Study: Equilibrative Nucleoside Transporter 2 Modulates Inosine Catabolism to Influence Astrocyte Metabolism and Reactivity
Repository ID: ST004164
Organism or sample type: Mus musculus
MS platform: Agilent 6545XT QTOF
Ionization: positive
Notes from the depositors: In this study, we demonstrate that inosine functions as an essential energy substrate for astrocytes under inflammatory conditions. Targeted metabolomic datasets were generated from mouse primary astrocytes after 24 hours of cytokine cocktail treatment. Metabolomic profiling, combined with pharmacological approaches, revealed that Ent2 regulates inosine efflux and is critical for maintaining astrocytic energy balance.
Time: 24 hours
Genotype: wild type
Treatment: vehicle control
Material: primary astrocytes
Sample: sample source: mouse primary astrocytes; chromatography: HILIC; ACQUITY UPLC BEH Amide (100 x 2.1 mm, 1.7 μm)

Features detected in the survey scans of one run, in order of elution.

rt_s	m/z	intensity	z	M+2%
72	228.194	4.3e2	-	-
72	209.154	4.1e2	-	-
72	166.061	2.8e2	-	-
72	202.982	1.1e3	-	-
72	113.060	7.0e2	-	-
72	111.044	4.5e2	-	-
72	840.906	3.5e2	-	-
72	83.085	3.2e2	-	-
73	838.907	3.7e2	-	-
73	179.108	3.6e2	-	-
73	165.092	3.4e2	-	-
73	277.180	2.9e2	-	-
73	726.882	1.0e3	-	-
73	59.049	9.9e2	-	-
73	728.878	9.6e2	-	-
73	373.937	9.1e2	-	-
73	375.935	8.8e2	-	-
73	155.107	5.0e2	-	-
73	389.911	4.5e2	-	-
73	955.891	4.3e2	-	-
73	744.853	3.6e2	-	-
73	142.090	3.3e2	-	-
74	317.174	9.6e2	-	-
74	226.158	7.3e2	-	-
74	84.003	5.3e2	-	-
74	198.127	5.1e2	-	-
74	101.040	4.6e2	-	-
74	210.150	4.5e2	-	-
74	602.947	3.9e2	-	-
74	255.195	3.9e2	-	-
74	193.122	3.8e2	-	-
74	731.837	3.8e2	-	-
74	742.854	3.6e2	-	-
74	388.154	3.4e2	-	-
74	149.133	2.9e2	-	-
74	758.219	2.8e2	-	-
74	396.864	2.5e2	-	-
74	139.972	1.1e3	-	-
74	94.065	6.5e2	-	-
74	208.169	5.5e2	-	-
